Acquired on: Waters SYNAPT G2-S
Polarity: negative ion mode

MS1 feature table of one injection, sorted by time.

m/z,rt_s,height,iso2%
925.649,584,7.0e2,-
788.541,584,6.5e2,-
538.322,584,6.4e2,-
809.548,584,6.2e2,-
694.356,584,6.0e2,-
716.593,584,6.0e2,-
691.456,584,5.4e2,-
476.278,585,1.2e3,-
788.623,585,8.0e2,-
808.429,585,7.9e2,-
1001.464,585,7.9e2,-
749.507,585,7.0e2,-
778.414,585,6.6e2,-
980.503,585,5.8e2,-
743.486,585,4.7e2,-
855.657,586,1.5e3,-
765.416,586,8.3e2,-
928.540,586,8.2e2,-
951.505,586,7.0e2,-
479.116,586,6.0e2,-
422.229,586,5.0e2,-
855.500,586,3.8e2,-
997.511,587,1.3e3,-
753.417,587,1.1e3,-
581.309,587,1.1e3,-
557.336,587,9.2e2,-
900.577,587,6.8e2,-
579.329,587,6.3e2,-
835.422,587,5.9e2,-
801.564,587,5.4e2,-
1022.524,587,5.0e2,-
663.291,587,4.3e2,-
829.577,588,9.0e2,-
850.505,588,8.9e2,-
876.557,588,8.3e2,-
601.314,588,7.9e2,-
579.291,588,5.9e2,-
915.525,588,4.9e2,-
835.458,588,4.9e2,-
709.492,588,4.5e2,-
865.522,589,1.5e3,-
966.523,589,1.4e3,-
437.267,589,1.2e3,-
609.323,589,1.1e3,-
679.364,589,1.0e3,-
778.572,589,7.5e2,-
735.370,589,6.7e2,-
729.561,589,6.0e2,-
823.575,589,4.8e2,-
820.531,589,4.8e2,-
910.630,589,4.1e2,-
283.264,590,1.5e3,-
927.530,590,1.4e3,-
834.613,590,1.3e3,-
804.628,590,1.3e3,-
824.532,590,1.2e3,-
724.499,590,7.6e2,-
772.516,590,6.5e2,-
1027.474,591,1.2e3,-
749.522,591,1.0e3,-
341.205,591,9.7e2,-
626.329,591,8.2e2,-
803.549,591,7.8e2,-
858.617,591,6.7e2,-
815.498,591,6.7e2,-
480.307,591,6.5e2,-
871.570,591,6.2e2,-
718.356,591,5.9e2,-
1089.509,591,5.5e2,-
789.627,591,4.4e2,-
779.517,591,4.1e2,-
832.507,592,1.3e3,-
730.572,592,1.0e3,-
706.390,592,9.5e2,-
979.500,592,9.1e2,-
913.528,592,7.3e2,-
795.427,592,6.4e2,-
887.442,592,5.3e2,-
635.316,592,4.6e2,-
910.480,593,8.2e2,-
911.467,593,6.9e2,-
692.375,593,5.0e2,-
935.546,593,4.9e2,-
952.511,593,4.5e2,-
914.578,595,9.8e2,-
793.509,595,9.0e2,-
744.482,595,6.5e2,-
882.621,595,6.4e2,-
646.328,595,6.4e2,-
790.425,595,6.3e2,-
669.344,595,4.2e2,-
417.210,596,1.3e3,-
704.376,596,1.3e3,-
778.563,596,1.1e3,-
826.546,596,1.1e3,-
866.524,596,8.6e2,-
907.480,596,8.0e2,-
634.334,596,7.2e2,-
999.524,596,6.7e2,-
901.503,596,6.7e2,-
